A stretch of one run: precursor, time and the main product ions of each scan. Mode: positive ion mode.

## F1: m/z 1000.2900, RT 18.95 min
355.0704 -> I=100
341.0182 -> I=58
281.0514 -> I=46
356.0712 -> I=45
285.0099 -> I=42
357.0681 -> I=42
149.0451 -> I=33
359.0286 -> I=32
266.9994 -> I=29
299.0620 -> I=26
342.0189 -> I=22
343.0163 -> I=21
225.0437 -> I=18
223.0646 -> I=17
282.0520 -> I=16
360.0290 -> I=14
361.0261 -> I=14
286.0106 -> I=13
287.0072 -> I=12
221.0849 -> I=9
429.0895 -> I=9
268.9947 -> I=8
283.0493 -> I=8
301.0609 -> I=8
300.0623 -> I=8
147.0659 -> I=7
267.9989 -> I=7
207.0325 -> I=7

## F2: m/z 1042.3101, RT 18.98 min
1026.1072 -> I=100
1023.9984 -> I=78
928.4993 -> I=41
951.8397 -> I=23
968.5638 -> I=22
921.3159 -> I=20
666.1725 -> I=20
972.6181 -> I=16
843.2584 -> I=15
408.3990 -> I=15
557.0837 -> I=14
357.1976 -> I=14
453.2858 -> I=12
896.5011 -> I=12
730.6501 -> I=11
957.2318 -> I=9
979.1545 -> I=8
524.1826 -> I=4

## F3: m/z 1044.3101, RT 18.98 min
993.1281 -> I=100
984.3884 -> I=19
1008.3291 -> I=15
1027.2693 -> I=13
1031.8591 -> I=13
959.2357 -> I=8
1009.2913 -> I=8
999.8452 -> I=8
1009.8931 -> I=8
868.1242 -> I=7
671.9603 -> I=7
1010.9694 -> I=7
525.1839 -> I=6
549.1760 -> I=5
1026.3090 -> I=4
494.2351 -> I=4
499.4459 -> I=3
682.6097 -> I=3
588.5411 -> I=3

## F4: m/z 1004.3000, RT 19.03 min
969.3404 -> I=100
968.4665 -> I=36
431.0660 -> I=22
507.1423 -> I=17
357.0217 -> I=14
433.0636 -> I=14
432.0826 -> I=14
506.0881 -> I=13
373.0792 -> I=13
505.1746 -> I=13

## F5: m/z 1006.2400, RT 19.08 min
1005.3329 -> I=100
1006.2500 -> I=56

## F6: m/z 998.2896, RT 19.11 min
355.0702 -> I=100
341.0186 -> I=51
281.0515 -> I=41
359.0293 -> I=33
285.0103 -> I=32
266.9993 -> I=24
299.0623 -> I=21
149.0449 -> I=17
429.0876 -> I=11
225.0438 -> I=10
223.0641 -> I=8
221.0853 -> I=8
147.0663 -> I=5
207.0320 -> I=5
415.0403 -> I=5
371.1006 -> I=4
326.9620 -> I=3

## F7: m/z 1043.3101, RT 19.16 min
1026.1064 -> I=100
375.1016 -> I=55
804.2715 -> I=50
881.5275 -> I=48
1027.2441 -> I=44
681.3760 -> I=44
487.7769 -> I=42
545.3136 -> I=35
1001.3978 -> I=35
899.3423 -> I=35
1003.6268 -> I=34
774.8408 -> I=31
695.3178 -> I=29
583.2561 -> I=25
793.5388 -> I=24
841.5972 -> I=23
752.0875 -> I=21
889.5850 -> I=21
693.1233 -> I=20
983.9565 -> I=20
864.3658 -> I=14
786.6912 -> I=14
1005.9153 -> I=12
983.2894 -> I=11
639.0360 -> I=10
850.5337 -> I=9
431.2828 -> I=8
950.4200 -> I=7

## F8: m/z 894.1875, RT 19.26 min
668.9568 -> I=100
149.0451 -> I=79
594.9384 -> I=67
534.9711 -> I=50
221.0849 -> I=41
147.0659 -> I=27
460.9524 -> I=27
281.0518 -> I=18
400.9854 -> I=17
299.0626 -> I=12
608.9923 -> I=11
239.0951 -> I=10
225.0439 -> I=9
167.0560 -> I=9
285.0092 -> I=8
207.0323 -> I=7
341.0175 -> I=7
344.9752 -> I=6
683.0106 -> I=5
326.9633 -> I=5
355.0691 -> I=5
418.9980 -> I=5
475.0060 -> I=4
652.9246 -> I=4
266.9998 -> I=4

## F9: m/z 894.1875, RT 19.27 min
859.1478 -> I=100
877.0988 -> I=58
845.1097 -> I=32
861.1956 -> I=13
757.1010 -> I=7

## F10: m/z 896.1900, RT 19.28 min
670.9556 -> I=100
149.0450 -> I=62
596.9359 -> I=54
536.9690 -> I=32
221.0845 -> I=29
147.0655 -> I=26
669.9523 -> I=20
668.9548 -> I=17
595.9403 -> I=16
402.9834 -> I=14
594.9409 -> I=13
281.0514 -> I=13
462.9539 -> I=13
534.9718 -> I=13
535.9670 -> I=11
461.9513 -> I=10
400.9848 -> I=9
460.9521 -> I=9
150.0440 -> I=8
222.0837 -> I=7
207.0333 -> I=6
285.0076 -> I=6
239.9880 -> I=6
283.0456 -> I=6
240.1945 -> I=5
398.8599 -> I=5
706.1786 -> I=5
796.9020 -> I=5

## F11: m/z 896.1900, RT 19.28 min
861.0522 -> I=100
879.1133 -> I=56
847.0336 -> I=33
863.0784 -> I=14
759.0212 -> I=5
878.1082 -> I=5

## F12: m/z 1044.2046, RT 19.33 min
993.0701 -> I=100
1009.0432 -> I=52
905.0556 -> I=10
991.7903 -> I=4
1007.9490 -> I=4
979.2031 -> I=3

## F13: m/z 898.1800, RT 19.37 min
881.1477 -> I=100
863.1025 -> I=93
849.2014 -> I=36
880.3103 -> I=27
865.1528 -> I=18
791.0862 -> I=18
775.1544 -> I=7
882.1362 -> I=6
761.0801 -> I=5
790.0803 -> I=4
848.2840 -> I=4
864.1488 -> I=3

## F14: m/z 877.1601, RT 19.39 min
786.9865 -> I=100
770.9975 -> I=67
859.3133 -> I=65
845.0291 -> I=62
788.8157 -> I=38
757.0299 -> I=32
860.3513 -> I=28
534.8941 -> I=20
858.5437 -> I=16
792.0992 -> I=15
841.7089 -> I=15
789.9000 -> I=13
817.4617 -> I=11
840.9606 -> I=8
401.0114 -> I=8
460.8425 -> I=8
814.2963 -> I=8
648.9683 -> I=7
609.1717 -> I=7
685.0070 -> I=7
861.1298 -> I=7
819.4700 -> I=7
818.7859 -> I=7
833.2883 -> I=7
716.8867 -> I=6
668.8943 -> I=6
623.0612 -> I=6
715.1891 -> I=5

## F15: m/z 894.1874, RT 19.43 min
877.2326 -> I=100
787.0675 -> I=45
876.5062 -> I=28
859.1686 -> I=28
771.1046 -> I=19
845.2849 -> I=10
861.1840 -> I=8
875.4217 -> I=6

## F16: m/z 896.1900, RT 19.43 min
879.1870 -> I=100
878.5513 -> I=54
789.1021 -> I=38
861.1501 -> I=26
773.0811 -> I=15
788.2624 -> I=13
863.1277 -> I=7
847.2083 -> I=6
877.0072 -> I=4
880.4883 -> I=3
772.4163 -> I=3

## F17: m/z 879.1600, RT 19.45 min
861.2739 -> I=100
773.1351 -> I=80
789.1027 -> I=75
847.1588 -> I=27
862.2748 -> I=22
788.2966 -> I=20
787.0688 -> I=17
771.9624 -> I=17
771.0107 -> I=13
790.8054 -> I=11
835.4051 -> I=10
759.0229 -> I=10
378.1009 -> I=8
859.7688 -> I=8
792.5835 -> I=8
793.8986 -> I=8
551.0389 -> I=7
840.9150 -> I=7
836.7463 -> I=7
820.9408 -> I=7
758.3574 -> I=7
863.2026 -> I=6
747.4177 -> I=6
818.6577 -> I=5
869.7969 -> I=5
517.2942 -> I=4
816.1904 -> I=4
463.2874 -> I=4

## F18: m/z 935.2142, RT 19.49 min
900.3172 -> I=100
604.1479 -> I=22
917.4897 -> I=22
850.6401 -> I=21
847.1308 -> I=21
916.6853 -> I=19
875.2672 -> I=17
530.2068 -> I=16
877.4990 -> I=15
918.7133 -> I=15
678.0809 -> I=14
849.5858 -> I=13
872.4193 -> I=11
603.1912 -> I=10
750.3819 -> I=10
749.3670 -> I=10
896.7692 -> I=9
455.2388 -> I=9
773.2488 -> I=8
874.5369 -> I=8
873.1925 -> I=8
891.0018 -> I=7
805.4044 -> I=7
381.0165 -> I=7
899.0226 -> I=7
515.3894 -> I=6
528.9337 -> I=6
399.1975 -> I=6

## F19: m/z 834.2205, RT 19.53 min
355.0704 -> I=100
281.0517 -> I=40
223.0641 -> I=28
285.0102 -> I=27
341.0182 -> I=25
299.0619 -> I=22
266.9993 -> I=17
359.0289 -> I=17
225.0431 -> I=13
429.0897 -> I=7
207.0325 -> I=6
149.0450 -> I=6
371.1011 -> I=4

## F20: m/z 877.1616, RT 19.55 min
858.9980 -> I=100
787.2746 -> I=70
859.6470 -> I=68
860.6882 -> I=64
817.0560 -> I=55
771.1851 -> I=50
789.0047 -> I=40
792.3209 -> I=40
815.7231 -> I=37
845.5045 -> I=35
594.8037 -> I=29
866.9296 -> I=29
791.7162 -> I=27
818.9967 -> I=26
311.2323 -> I=21
841.4415 -> I=20
611.4092 -> I=20
789.9057 -> I=17
747.3033 -> I=17
795.2261 -> I=16
687.1340 -> I=16
762.5256 -> I=15
833.5437 -> I=15
852.5131 -> I=14
803.2502 -> I=14
775.2770 -> I=14
441.3364 -> I=13
814.5668 -> I=13

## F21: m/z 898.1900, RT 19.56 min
881.0731 -> I=100
879.9363 -> I=27
849.1825 -> I=18
813.2888 -> I=16
881.7018 -> I=16
840.2252 -> I=13
791.1612 -> I=11
790.3153 -> I=8
789.2371 -> I=8
865.1218 -> I=8
863.0419 -> I=7
837.9285 -> I=5
775.1606 -> I=5
853.7222 -> I=4
861.8865 -> I=4
841.8751 -> I=4
836.9873 -> I=4
838.8234 -> I=4
773.1363 -> I=3
761.0989 -> I=3
498.1234 -> I=3
692.4765 -> I=3

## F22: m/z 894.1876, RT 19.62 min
668.9556 -> I=100
149.0448 -> I=63
594.9364 -> I=56
534.9713 -> I=35
221.0855 -> I=27
460.9501 -> I=23
147.0658 -> I=16
281.0510 -> I=12
299.0598 -> I=12
400.9882 -> I=11
722.8708 -> I=9
682.9987 -> I=8
225.0415 -> I=8
598.9952 -> I=7
724.6472 -> I=6
583.1593 -> I=6
314.3238 -> I=6
319.2719 -> I=6
592.0750 -> I=6
134.0858 -> I=5
739.1992 -> I=5
589.4091 -> I=5
536.6413 -> I=5

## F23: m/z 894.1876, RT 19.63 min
877.0617 -> I=100
845.0620 -> I=70
861.0964 -> I=35
757.1394 -> I=15
787.2177 -> I=6
809.1113 -> I=6
771.0870 -> I=5
875.6110 -> I=5
859.2218 -> I=4
683.0048 -> I=4

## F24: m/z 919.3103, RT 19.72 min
831.1061 -> I=100
757.0872 -> I=19
833.8415 -> I=11
859.5001 -> I=11
743.0568 -> I=10
901.7466 -> I=8
883.4448 -> I=7
861.3630 -> I=6
799.5021 -> I=5
860.6104 -> I=5
623.1783 -> I=5
865.2634 -> I=5
697.0027 -> I=4
221.1668 -> I=4
900.3798 -> I=4
887.8925 -> I=4
834.5975 -> I=3
767.0257 -> I=3
904.3946 -> I=3

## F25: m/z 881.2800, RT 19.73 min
818.2710 -> I=100
356.0659 -> I=31
817.5158 -> I=31
355.1343 -> I=28
357.1221 -> I=21
358.2249 -> I=13
504.1487 -> I=11
506.0883 -> I=11
448.1894 -> I=9
579.1453 -> I=9
505.1833 -> I=9
371.2081 -> I=6
816.3159 -> I=6
430.2295 -> I=6
446.1953 -> I=6
447.2606 -> I=6
503.0637 -> I=6
432.0535 -> I=5
373.1932 -> I=5
578.4792 -> I=5
342.1500 -> I=5
580.1987 -> I=4
802.3104 -> I=4
796.7072 -> I=4
519.5920 -> I=4
822.2208 -> I=4
431.1255 -> I=4
577.2106 -> I=4

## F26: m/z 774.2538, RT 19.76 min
355.0704 -> I=100
285.0107 -> I=30
341.0185 -> I=29
281.0522 -> I=28
299.0641 -> I=21
359.0301 -> I=18
223.0645 -> I=13
267.0003 -> I=12
429.0874 -> I=9
595.8453 -> I=8
271.8783 -> I=8
166.8930 -> I=8
713.9227 -> I=8
682.3220 -> I=7
109.8592 -> I=7
422.1380 -> I=7
446.4406 -> I=7
101.0234 -> I=7
143.9791 -> I=6
117.8853 -> I=6
374.0485 -> I=6

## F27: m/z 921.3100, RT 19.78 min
833.0979 -> I=100
903.8168 -> I=30
836.3199 -> I=23
759.1016 -> I=19
902.8926 -> I=11
905.0731 -> I=11
757.2360 -> I=10
863.4196 -> I=8
745.0428 -> I=8
699.2046 -> I=8
860.8203 -> I=7
885.6371 -> I=7
859.3322 -> I=6
910.4258 -> I=5
817.7921 -> I=5
834.0270 -> I=5
821.7653 -> I=5
803.1367 -> I=5
858.3140 -> I=5
698.0443 -> I=4
805.3732 -> I=4
887.1698 -> I=4
475.2683 -> I=3
577.7416 -> I=3
567.2559 -> I=3
623.2448 -> I=3
727.7344 -> I=3
788.3483 -> I=3

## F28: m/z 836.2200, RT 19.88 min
819.1559 -> I=100
818.0207 -> I=12
729.2229 -> I=7
787.2090 -> I=5
713.1301 -> I=5
699.1026 -> I=4
803.2620 -> I=4
751.5256 -> I=3

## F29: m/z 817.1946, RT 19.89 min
711.0859 -> I=100
727.1905 -> I=67
785.0563 -> I=46
697.1443 -> I=39
799.1517 -> I=32
623.0020 -> I=20
726.4462 -> I=11
801.1498 -> I=9
799.8934 -> I=5
609.1324 -> I=5
535.0501 -> I=4
594.9846 -> I=4
221.0844 -> I=4
489.0491 -> I=3
548.9861 -> I=3

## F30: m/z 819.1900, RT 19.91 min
713.1230 -> I=100
729.1381 -> I=56
787.2209 -> I=45
801.1125 -> I=30
699.1540 -> I=20
712.2690 -> I=17
625.2208 -> I=16
728.4417 -> I=11
711.3780 -> I=9
727.2711 -> I=6
803.2903 -> I=5
801.9208 -> I=5
731.1643 -> I=4
611.1876 -> I=4
698.0634 -> I=4

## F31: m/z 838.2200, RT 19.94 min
821.1666 -> I=100
791.6473 -> I=21
731.2238 -> I=15
780.5187 -> I=11
805.0923 -> I=10
761.5961 -> I=8
747.3160 -> I=8
803.3797 -> I=8
789.3160 -> I=7
819.8823 -> I=7
701.1738 -> I=6
714.9263 -> I=6
505.2318 -> I=4
508.1351 -> I=4
627.2349 -> I=4
507.2285 -> I=4
700.0933 -> I=3
433.3030 -> I=3
358.2183 -> I=3
778.4833 -> I=3
746.2557 -> I=3

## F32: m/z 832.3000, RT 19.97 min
741.1273 -> I=100
503.0934 -> I=69
429.0883 -> I=28
355.0540 -> I=12
281.0721 -> I=12
371.1002 -> I=10
445.1015 -> I=9
519.0710 -> I=9
502.4586 -> I=5
739.6409 -> I=4
298.9556 -> I=4
725.2668 -> I=4

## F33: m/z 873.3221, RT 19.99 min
855.4778 -> I=100
788.1652 -> I=88
856.6548 -> I=66
837.2761 -> I=57
812.6334 -> I=50
813.4834 -> I=36
854.5348 -> I=27
864.6763 -> I=27
810.1566 -> I=25
790.9190 -> I=24
553.3000 -> I=24
755.3938 -> I=22
641.0374 -> I=20
822.8654 -> I=20
826.6815 -> I=20
541.2618 -> I=19
354.2987 -> I=18
645.4219 -> I=18
771.0260 -> I=18
687.4320 -> I=17
743.2993 -> I=17
797.3004 -> I=17
811.8455 -> I=17
830.4437 -> I=17
784.5562 -> I=16
815.4974 -> I=16
757.2383 -> I=16
849.4156 -> I=15

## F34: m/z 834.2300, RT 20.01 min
743.2828 -> I=100
817.2836 -> I=66
505.1762 -> I=56
742.5917 -> I=30
504.1754 -> I=29
503.1396 -> I=25
431.1749 -> I=24
727.2680 -> I=15
429.0355 -> I=14
430.1179 -> I=13
801.2729 -> I=10
281.1139 -> I=9
445.2944 -> I=9
785.1436 -> I=8
283.0399 -> I=8
373.1979 -> I=8
355.1481 -> I=8
521.2896 -> I=7
447.2404 -> I=7
371.0949 -> I=7
741.3562 -> I=6
697.1678 -> I=6
799.2091 -> I=6
341.0328 -> I=6
357.0552 -> I=5
519.2878 -> I=5
282.1308 -> I=5
372.2089 -> I=4

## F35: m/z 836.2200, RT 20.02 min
819.0164 -> I=100
745.1026 -> I=72
505.0816 -> I=21
507.2022 -> I=19
744.1516 -> I=18
787.1877 -> I=16
506.0876 -> I=16
729.2158 -> I=15
803.2381 -> I=8
801.2065 -> I=7
431.1457 -> I=7
283.1236 -> I=6
713.0998 -> I=6
817.5869 -> I=6
819.8068 -> I=6
751.3705 -> I=6
523.2352 -> I=5
433.1151 -> I=5
373.1384 -> I=4
503.2783 -> I=4
429.0712 -> I=3
728.5351 -> I=3
284.0255 -> I=3
743.1410 -> I=3
699.1356 -> I=3
521.8262 -> I=3

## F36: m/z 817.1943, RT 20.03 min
711.0192 -> I=100
727.0287 -> I=63
799.0085 -> I=38
785.1216 -> I=32
697.0319 -> I=29
799.7141 -> I=17
623.0119 -> I=17
801.2673 -> I=11
800.6188 -> I=11
729.0908 -> I=8
784.3284 -> I=6
371.1918 -> I=6
759.2223 -> I=6
757.3295 -> I=5
732.1657 -> I=4
609.0240 -> I=4
221.0005 -> I=4
795.0073 -> I=4
535.0268 -> I=3
725.7805 -> I=3
401.0126 -> I=3

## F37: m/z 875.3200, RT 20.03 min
790.1033 -> I=100
863.4944 -> I=37
857.0084 -> I=32
817.0316 -> I=30
811.8651 -> I=27
501.5600 -> I=25
599.2700 -> I=24
853.5358 -> I=22
720.5796 -> I=20
553.3574 -> I=20
800.5427 -> I=20
699.3187 -> I=20
830.7933 -> I=19
829.4503 -> I=19
539.3253 -> I=18
831.7762 -> I=16
631.6667 -> I=15
629.5749 -> I=15
837.8446 -> I=14
507.6055 -> I=13
771.3372 -> I=13
439.4716 -> I=12
817.7712 -> I=12
834.8586 -> I=12
671.5675 -> I=11
443.3106 -> I=11
534.7563 -> I=11
386.0828 -> I=11

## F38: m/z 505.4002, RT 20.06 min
487.3213 -> I=100
283.1000 -> I=70
497.1021 -> I=65
417.0307 -> I=48
447.1894 -> I=47
445.2959 -> I=46
488.3573 -> I=28
281.1430 -> I=27
420.9120 -> I=23
282.1140 -> I=22
469.2502 -> I=20
301.1327 -> I=16
462.4078 -> I=14
470.1386 -> I=11
446.4984 -> I=10
418.0657 -> I=10
423.0570 -> I=10
300.3423 -> I=10
221.2297 -> I=10
365.2440 -> I=10
448.1284 -> I=10
419.8572 -> I=10
228.0886 -> I=9
402.1461 -> I=9
403.2532 -> I=8
461.1148 -> I=8
477.4527 -> I=8
468.2758 -> I=7

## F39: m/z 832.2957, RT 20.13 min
741.2388 -> I=100
503.0850 -> I=84
429.0896 -> I=37
744.0397 -> I=26
281.0504 -> I=21
740.2838 -> I=19
355.1682 -> I=18
371.1948 -> I=17
445.1710 -> I=11
519.2335 -> I=11
747.3561 -> I=9
814.6223 -> I=6
815.6876 -> I=6
610.0089 -> I=5
299.1301 -> I=5
745.0647 -> I=5
725.1445 -> I=5
669.8546 -> I=4
813.7430 -> I=4
772.0008 -> I=4
501.7758 -> I=3
609.1550 -> I=3
739.0199 -> I=3

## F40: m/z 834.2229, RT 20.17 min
371.0674 -> I=100
355.0842 -> I=84
816.9813 -> I=81
746.0933 -> I=72
429.1363 -> I=60
743.1799 -> I=43
727.1943 -> I=33
445.1853 -> I=33
431.0354 -> I=30
817.8568 -> I=27
505.1420 -> I=25
611.9754 -> I=20
744.9866 -> I=20
503.0630 -> I=18
340.9876 -> I=16
579.1035 -> I=16
267.0610 -> I=15
774.1786 -> I=11
672.1416 -> I=11
741.9450 -> I=10
280.9833 -> I=10
415.1486 -> I=10
358.9863 -> I=10
503.9952 -> I=10
299.0530 -> I=10
611.0204 -> I=10
790.3419 -> I=8
357.1655 -> I=8

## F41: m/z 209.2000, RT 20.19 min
191.1903 -> I=100
149.0413 -> I=93
167.0362 -> I=63
151.1120 -> I=8
163.1751 -> I=7
181.2166 -> I=6
113.1459 -> I=4
177.2040 -> I=3
121.1000 -> I=3
152.1799 -> I=3

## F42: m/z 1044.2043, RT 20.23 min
1009.3616 -> I=100
993.2755 -> I=80
937.0306 -> I=75
1008.3634 -> I=64
1025.9438 -> I=51
959.7199 -> I=30
1027.9401 -> I=22
1026.9186 -> I=18
969.6002 -> I=16
986.0979 -> I=16
831.2123 -> I=16
926.4919 -> I=15
505.0677 -> I=14
905.3261 -> I=14
929.1099 -> I=13
829.1368 -> I=11
853.5975 -> I=11
959.0260 -> I=10
985.0508 -> I=10
1013.1537 -> I=10
984.0330 -> I=9
603.5350 -> I=9
970.2288 -> I=9
1028.7633 -> I=9
590.6139 -> I=9
921.2455 -> I=9
943.3627 -> I=8
712.4410 -> I=8

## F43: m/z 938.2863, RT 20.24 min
355.0703 -> I=100
237.0798 -> I=67
341.0183 -> I=57
281.0516 -> I=34
359.0289 -> I=33
285.0103 -> I=31
266.9995 -> I=19
299.0624 -> I=18
149.0449 -> I=16
223.0639 -> I=12
225.0432 -> I=11
429.0901 -> I=10
221.0846 -> I=8
415.0404 -> I=5
207.0317 -> I=5
371.1027 -> I=5
311.0983 -> I=4
147.0657 -> I=4

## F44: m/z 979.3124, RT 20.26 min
918.6111 -> I=100
919.5848 -> I=94
894.5454 -> I=92
961.6098 -> I=90
893.3806 -> I=82
793.4379 -> I=71
917.1176 -> I=61
943.6890 -> I=58
727.5098 -> I=57
592.5982 -> I=50
549.2706 -> I=49
532.8470 -> I=46
903.2990 -> I=45
834.0942 -> I=44
916.4570 -> I=43
642.5917 -> I=41
952.2408 -> I=41
892.5808 -> I=40
921.3279 -> I=39
862.8042 -> I=38
372.9687 -> I=37
802.3856 -> I=36
725.3490 -> I=36
905.1619 -> I=30
960.6736 -> I=29
861.4131 -> I=29
553.3654 -> I=28
920.4009 -> I=28

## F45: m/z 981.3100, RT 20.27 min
879.2274 -> I=100
963.5677 -> I=64
964.3597 -> I=55
653.3842 -> I=35
936.4961 -> I=33
746.5663 -> I=29
709.1743 -> I=27
878.2996 -> I=27
429.2789 -> I=26
945.5543 -> I=26
921.0878 -> I=26
391.4006 -> I=25
895.2632 -> I=24
431.1043 -> I=24
581.3057 -> I=23
710.2018 -> I=21
891.0609 -> I=20
923.7798 -> I=19
507.1311 -> I=18
869.4568 -> I=18
927.1511 -> I=18
323.2907 -> I=18
946.7205 -> I=17
645.3055 -> I=16
952.6703 -> I=15
881.6677 -> I=15
813.9608 -> I=15
749.4576 -> I=15

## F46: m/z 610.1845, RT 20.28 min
355.0706 -> I=100
221.0849 -> I=32
281.0519 -> I=21
285.0104 -> I=20
400.9854 -> I=15
149.0452 -> I=14
266.9996 -> I=13
299.0623 -> I=12
415.0378 -> I=11
239.0957 -> I=8
147.0660 -> I=5
418.9961 -> I=4
344.9773 -> I=3

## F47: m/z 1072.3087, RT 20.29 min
1038.0308 -> I=100
355.0659 -> I=17
341.0959 -> I=13
445.2502 -> I=9
356.2746 -> I=9
324.9364 -> I=8
800.1987 -> I=8
429.2996 -> I=7
294.9462 -> I=6
430.2328 -> I=6
315.1242 -> I=6
725.4119 -> I=5
282.0269 -> I=5
504.2173 -> I=3
1011.9393 -> I=3
280.9279 -> I=3
342.0601 -> I=3

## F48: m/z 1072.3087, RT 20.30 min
1037.4203 -> I=100
1036.7981 -> I=70
355.1575 -> I=62
503.1717 -> I=29
1035.7937 -> I=28
429.0612 -> I=27
445.2621 -> I=18
280.9601 -> I=15
799.2234 -> I=9
576.8842 -> I=6
371.2366 -> I=6
267.1517 -> I=5
1018.7900 -> I=5
1020.7010 -> I=5
358.8362 -> I=5
327.0049 -> I=4

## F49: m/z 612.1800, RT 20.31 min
357.0682 -> I=100
355.0703 -> I=61
356.0712 -> I=39
221.0847 -> I=35
402.9830 -> I=21
149.0450 -> I=19
285.0100 -> I=19
281.0515 -> I=17
283.0488 -> I=15
223.0809 -> I=15
287.0073 -> I=13
417.0355 -> I=13
266.9993 -> I=12
299.0620 -> I=10
301.0598 -> I=9
268.9962 -> I=9
222.0857 -> I=8
239.0952 -> I=8
286.0103 -> I=7
282.0525 -> I=7
147.0658 -> I=7
400.9852 -> I=5
401.9855 -> I=5
420.9944 -> I=5
267.9995 -> I=5
300.0624 -> I=5
491.0553 -> I=4
151.0417 -> I=4

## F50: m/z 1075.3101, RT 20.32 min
1040.1362 -> I=100
505.2766 -> I=33
342.0824 -> I=28
430.1270 -> I=24
1038.1804 -> I=21
372.4338 -> I=20
356.1776 -> I=16
371.0849 -> I=14
355.3218 -> I=13
506.3992 -> I=12
389.9025 -> I=11
744.3712 -> I=10
1040.8988 -> I=10
445.0718 -> I=9
1051.6812 -> I=9
283.1916 -> I=7
577.0305 -> I=5
521.0439 -> I=5
1044.7621 -> I=5
344.0331 -> I=4
431.9413 -> I=4

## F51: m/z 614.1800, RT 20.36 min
357.0682 -> I=100
359.0658 -> I=61
358.0687 -> I=46
223.0809 -> I=28
356.0710 -> I=26
221.0845 -> I=24
355.0702 -> I=20
283.0485 -> I=20
287.0070 -> I=19
149.0448 -> I=19
404.9801 -> I=15
301.0590 -> I=13
222.0853 -> I=13
268.9959 -> I=12
402.9819 -> I=12
419.0336 -> I=10
286.0110 -> I=9
151.0418 -> I=9
285.0102 -> I=9
241.0919 -> I=8
403.9823 -> I=8
281.0515 -> I=8
417.0352 -> I=8
284.0487 -> I=8
239.0954 -> I=7
282.0518 -> I=7
289.0026 -> I=7
147.0657 -> I=6

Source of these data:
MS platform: LTQ Velos ETD
Method: LC-MS/MS lipidomics, positive mode
Run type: blank
Study: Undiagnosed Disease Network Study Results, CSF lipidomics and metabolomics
